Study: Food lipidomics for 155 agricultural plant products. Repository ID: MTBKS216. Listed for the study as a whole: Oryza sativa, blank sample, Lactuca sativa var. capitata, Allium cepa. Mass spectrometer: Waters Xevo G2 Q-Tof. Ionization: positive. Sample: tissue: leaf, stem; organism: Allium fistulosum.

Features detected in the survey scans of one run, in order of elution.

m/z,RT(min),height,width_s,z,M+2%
488.364,1.35,8.2e2,2,-,-
1034.564,1.35,6.1e2,1,-,-
399.256,1.35,3.7e2,4,-,-
599.415,1.35,4.3e2,3,-,-
601.426,1.35,4.0e2,2,-,-
182.988,1.35,3.9e2,2,-,-
316.320,1.36,8.2e2,4,-,-
1033.563,1.36,5.8e2,1,-,-
118.084,1.36,5.2e2,2,-,-
170.126,1.36,4.5e2,3,-,-
315.267,1.36,4.6e2,2,-,-
340.284,1.36,4.5e2,4,-,-
197.003,1.36,3.8e2,2,-,-
144.983,1.36,5.5e2,7,-,-
314.272,1.37,9.3e2,3,-,-
190.959,1.37,6.9e2,2,-,-
296.259,1.37,9.9e2,3,-,-
518.326,1.38,1.5e3,6,1,-
171.147,1.38,4.2e2,2,-,-
723.453,1.38,3.5e2,3,-,-
113.042,1.38,3.8e2,2,-,-
149.929,1.39,7.2e2,6,-,-
267.000,1.39,3.2e2,2,-,-
207.155,1.39,2.6e2,2,-,-
147.932,1.39,9.9e2,3,-,-
397.311,1.39,4.9e2,4,-,-
190.961,1.40,6.7e2,2,-,-
216.033,1.40,5.9e2,3,-,-
328.288,1.40,2.9e2,1,-,-
330.306,1.41,4.7e2,1,-,-
400.314,1.41,3.7e2,2,-,-
188.958,1.41,7.7e2,7,-,-
279.228,1.41,4.5e2,1,-,-
131.052,1.41,2.8e2,5,-,-
518.321,1.42,1.1e3,3,1,-
146.980,1.42,4.2e2,3,-,-
118.088,1.42,4.6e2,3,-,-
190.957,1.42,7.1e2,7,-,-
415.321,1.42,7.0e2,3,-,-
149.934,1.43,6.5e2,5,-,-
113.041,1.44,3.2e2,7,-,-
340.284,1.45,4.5e2,3,-,-
723.426,1.46,3.7e2,7,-,-
207.162,1.46,3.3e2,3,-,-
353.265,1.47,1.5e3,3,-,-
279.231,1.47,5.8e2,5,-,-
300.287,1.47,4.3e2,5,-,-
546.361,1.47,4.0e2,3,-,-
263.240,1.48,3.8e2,4,-,-
391.285,1.48,3.5e2,7,-,-
536.921,1.48,3.1e2,3,-,-
535.926,1.48,3.0e2,5,-,-
538.302,1.48,2.7e2,4,-,-
280.265,1.49,1.4e3,4,-,-
832.609,1.49,1.4e3,3,-,-
532.351,1.49,1.3e3,4,-,-
830.608,1.49,4.9e2,4,-,-
335.258,1.49,3.6e2,3,-,-
196.998,1.49,2.9e2,3,-,-
518.324,1.49,2.8e2,2,-,-
267.001,1.50,6.0e2,7,-,-
534.910,1.50,4.6e2,10,-,-
261.230,1.50,4.5e2,5,-,-
234.055,1.50,3.1e2,3,-,-
300.290,1.51,5.0e2,5,-,-
149.932,1.53,6.2e2,12,-,-
199.171,1.53,2.8e2,7,-,-
601.430,1.53,4.7e2,3,-,-
118.089,1.54,4.1e2,5,-,-
492.947,1.54,2.6e2,8,-,-
418.390,1.55,1.0e3,4,1,-
144.984,1.55,7.4e2,4,-,-
688.484,1.55,3.5e2,4,-,-
146.981,1.55,3.3e2,8,-,-
343.296,1.55,3.1e2,3,-,-
521.347,1.56,1.1e3,4,-,-
330.300,1.56,9.4e2,3,-,-
170.129,1.56,7.7e2,6,-,-
490.944,1.56,2.7e2,2,-,-
299.271,1.57,1.2e3,2,-,-
328.293,1.57,5.3e2,3,-,-
602.425,1.57,4.7e2,5,-,-
358.328,1.57,6.5e2,2,-,-
197.002,1.57,3.8e2,11,-,-
129.100,1.57,2.7e2,2,-,-
583.418,1.58,8.6e2,10,-,-
149.929,1.58,7.7e2,4,-,-
170.126,1.58,3.1e2,3,-,-
301.214,1.58,2.6e2,6,-,-
522.349,1.59,2.8e2,2,-,-
584.414,1.60,4.6e2,2,-,-
375.367,1.61,1.0e3,2,-,-
337.266,1.61,3.2e2,4,-,-
343.303,1.62,7.2e2,7,-,-
403.222,1.63,6.6e2,3,-,-
188.958,1.64,6.8e2,12,-,-
149.023,1.64,4.8e2,15,-,-
314.267,1.64,4.3e2,3,-,-
328.280,1.66,9.0e2,2,-,-
190.961,1.66,6.3e2,5,-,-
